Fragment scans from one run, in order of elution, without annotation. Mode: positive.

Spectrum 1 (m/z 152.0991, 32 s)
strong (>30%): 89.060 137.025
medium (5-30%): 90.057 107.072 122.026 133.088 152.102

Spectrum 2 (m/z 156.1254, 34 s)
strong (>30%): 156.124
medium (5-30%): 86.076 110.095 113.080 113.967 137.005 139.099

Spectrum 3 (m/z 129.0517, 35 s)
strong (>30%): 84.079 85.046 87.956 113.085 114.026 114.969 120.969

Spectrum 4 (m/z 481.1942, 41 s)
strong (>30%): 481.189
medium (5-30%): 98.978 121.083 140.988 175.034 177.051 203.093 258.041 261.095 271.018 294.057 301.121 319.090 334.123 335.092 371.131 378.952 388.845 420.061 422.760 431.038 442.042 447.132 474.011 479.155

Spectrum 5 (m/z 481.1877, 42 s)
strong (>30%): 481.194
medium (5-30%): 229.990 243.208 261.090 275.114 276.987 288.080 299.992 304.009 319.140 322.028 334.934 336.055 381.897 390.175 435.027 444.043 464.186 465.390

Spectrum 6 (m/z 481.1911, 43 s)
strong (>30%): 481.188
medium (5-30%): 148.898 171.002 182.084 283.122 305.048 326.931 328.026 366.181 413.021 431.831 441.121 461.998 478.818
weak (<5%): 464.155

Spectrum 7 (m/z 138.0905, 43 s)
strong (>30%): 138.092
medium (5-30%): 81.069 126.972 135.066
weak (<5%): 132.918

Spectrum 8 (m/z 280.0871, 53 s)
strong (>30%): 163.026 207.063 233.066 248.072 251.084 280.089
medium (5-30%): 85.028 97.030 100.992 113.061 117.037 118.999 120.085 134.080 137.039 144.069 145.019 145.053 149.024 163.059 179.046 179.063 181.037 188.107 189.056 204.103 205.034 208.054 209.036 210.075 214.040 220.015 235.063 249.065 252.078 261.086

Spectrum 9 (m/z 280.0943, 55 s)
strong (>30%): 163.027 210.068 220.077 233.072 251.091 280.092
medium (5-30%): 87.042 90.989 120.929 123.075 126.038 133.053 136.049 140.092 143.005 143.071 144.051 152.031 163.099 172.926 179.058 180.054 181.040 183.061 185.082 187.099 189.052 201.163 206.879 207.049 211.072 220.941 221.083 225.064 252.084 256.100

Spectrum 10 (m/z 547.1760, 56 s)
strong (>30%): 285.080
medium (5-30%): 240.065 244.100 261.115 276.053 286.070 287.077 293.093 304.051 313.196 355.087 360.027 394.111 396.887 455.999 484.129
weak (<5%): 476.111 494.111 504.795

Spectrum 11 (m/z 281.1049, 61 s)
strong (>30%): 279.092
medium (5-30%): 89.059 113.056 114.054 114.946 116.019 123.043 123.080 125.069 126.050 136.052 172.028 175.073 180.074 181.070 183.061 184.057 201.963 210.072 220.079 221.082 222.075 233.086 238.060 251.083 251.113 252.094 253.095 279.059
weak (<5%): 127.041 134.059 185.076 191.805 195.034 219.065 223.085

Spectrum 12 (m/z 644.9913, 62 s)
strong (>30%): 80.948 158.906 235.079 346.047 405.861 473.997 481.195 523.040 538.931 546.128 550.805 556.880 564.897 597.068 597.846 600.023 638.655 642.814

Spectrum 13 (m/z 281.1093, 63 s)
strong (>30%): 123.079 251.097 279.090 281.106
medium (5-30%): 83.088 84.083 115.021 115.074 134.051 135.063 136.078 143.109 162.102 179.051 182.085 182.963 195.031 210.073 211.046 219.090 220.081 221.087 229.993 234.104 246.072 252.101 253.096 261.082 263.086 271.139 274.918
weak (<5%): 154.054 209.027

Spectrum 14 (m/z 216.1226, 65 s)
strong (>30%): 84.961 95.080 127.045 134.142 170.984 172.139 204.937 207.110 210.115

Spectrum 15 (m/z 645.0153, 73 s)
strong (>30%): 346.158 372.012 384.979 530.521 537.319 552.562 559.890 569.172 622.032 641.449 643.494 645.022
medium (5-30%): 176.922 227.021 248.849 277.038 400.998 418.295 546.202 548.786 549.121 582.361

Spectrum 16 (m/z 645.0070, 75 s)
strong (>30%): 261.107 313.971 319.022 382.819 384.942 388.890 432.931 442.838 449.739 450.927 471.227 479.946 488.799 496.869 523.058 529.248 531.224 540.832 553.018 631.818 642.007 643.238 645.016

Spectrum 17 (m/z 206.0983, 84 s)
strong (>30%): 188.071
medium (5-30%): 118.064 144.082 146.058 159.094 189.075
weak (<5%): 93.068 113.035 114.928 117.055 118.944 119.036 120.082 142.068 160.051 160.090 163.021 165.053 170.059 173.106 178.150 180.938 188.030 190.071

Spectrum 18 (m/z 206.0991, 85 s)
strong (>30%): 188.071
medium (5-30%): 118.066 132.082 143.072 144.083 146.062 163.960 189.075
weak (<5%): 79.015 84.961 123.118 130.068 147.060 148.063 149.104 150.136 159.086 163.002 167.023 171.052 198.915 206.097

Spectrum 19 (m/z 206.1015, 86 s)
strong (>30%): 146.061 188.072
medium (5-30%): 132.082 170.064 189.073
weak (<5%): 91.054 95.088 115.055 117.067 118.069 140.045 142.070 144.086 155.055 159.091 163.962 180.953

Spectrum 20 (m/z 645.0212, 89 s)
strong (>30%): 146.075 174.081 198.111 356.946 358.975 383.102 437.137 458.502 459.673 519.013 531.544 540.814 543.048 544.886 556.929 581.045 615.068 643.234

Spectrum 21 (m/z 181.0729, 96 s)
strong (>30%): 181.072
medium (5-30%): 124.051 129.989 134.948 138.990 139.962 140.963 150.081 157.968 158.973 159.969 163.109 179.130
weak (<5%): 84.960 154.957

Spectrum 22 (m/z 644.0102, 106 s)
strong (>30%): 644.004
medium (5-30%): 154.942 172.956 233.049 272.914 370.104 419.014 423.148 477.472 520.879 528.158 540.822 568.432 641.517

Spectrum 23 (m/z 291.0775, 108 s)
strong (>30%): 289.090 291.074
medium (5-30%): 138.062 181.072 189.033 195.054 199.096 203.002 203.057 207.050 211.111 221.066 231.078 247.094 266.092 271.101

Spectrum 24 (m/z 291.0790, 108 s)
strong (>30%): 289.090 291.079
medium (5-30%): 133.018 136.074 141.961 145.017 148.057 151.027 159.032 165.105 177.046 178.907 181.027 191.061 203.052 207.055 219.086 221.071 228.002 228.101 231.085 247.075 250.002 265.093 266.917 288.982
weak (<5%): 189.119 195.051 223.028 239.079 251.077

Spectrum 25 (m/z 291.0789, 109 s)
strong (>30%): 289.089
medium (5-30%): 133.016 133.045 136.075 173.108 177.048 194.129 203.066 231.080 232.090 233.101 245.094 260.936 265.100 289.026 291.080
weak (<5%): 143.004 159.033 163.026 165.056 165.110 178.966 195.057 201.152 208.103 215.274 216.096 233.063 247.091 267.958 273.097

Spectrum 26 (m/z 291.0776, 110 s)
strong (>30%): 289.088
medium (5-30%): 166.054 183.034 195.054 207.053 221.070 291.076
weak (<5%): 95.084 115.003 120.053 129.975 133.908 137.135 144.995 146.194 159.032 168.056 177.047 182.086 190.069 199.047 203.055 227.076 231.084 231.156 233.061 235.055 239.029 239.151 247.046 247.099 248.151 251.078 255.135 259.039 285.931

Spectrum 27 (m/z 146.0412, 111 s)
strong (>30%): 126.043 133.036 146.042
medium (5-30%): 103.039 107.000 114.934 114.970 119.034 122.016 135.050

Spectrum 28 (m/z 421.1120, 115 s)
strong (>30%): 421.115
medium (5-30%): 146.063 185.084 193.896 227.987 243.018 262.137 277.101 283.111 313.088 315.877 322.222 325.175 327.139 329.015 333.156 334.150 341.100 341.967 343.040 352.006 355.215 367.426 369.012 398.815 403.348 405.318 419.190
weak (<5%): 93.061 147.110 279.161 323.146 363.035 402.196 404.206 405.180

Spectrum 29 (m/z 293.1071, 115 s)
strong (>30%): 263.095 293.108
medium (5-30%): 86.097 97.060 114.056 123.046 133.084 147.081 157.116 171.137 173.075 173.963 179.090 185.098 186.074 195.016 195.064 199.108 201.085 205.057 217.116 222.066 223.075 224.996 231.069 232.081 232.241 233.079 234.135 235.058 252.082 262.092 291.147
weak (<5%): 84.080 238.827 247.108

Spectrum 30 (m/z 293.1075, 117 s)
strong (>30%): 293.108
medium (5-30%): 193.040 231.075 261.077 262.088 263.093 264.095
weak (<5%): 87.044 98.097 124.022 128.987 133.099 137.059 158.070 173.083 178.044 182.907 183.100 188.075 190.042 195.057 197.089 209.064 219.072 220.042 222.047 232.079 233.070 245.087 251.197 252.085 268.038 272.030 274.103 282.924 291.147

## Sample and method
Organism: Homo sapiens
Mass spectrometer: maXis
Study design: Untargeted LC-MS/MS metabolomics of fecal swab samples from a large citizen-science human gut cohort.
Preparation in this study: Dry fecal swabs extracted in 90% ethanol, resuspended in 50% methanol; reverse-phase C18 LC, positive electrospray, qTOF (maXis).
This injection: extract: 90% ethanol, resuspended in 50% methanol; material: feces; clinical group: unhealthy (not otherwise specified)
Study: AmericanGut3K dataset
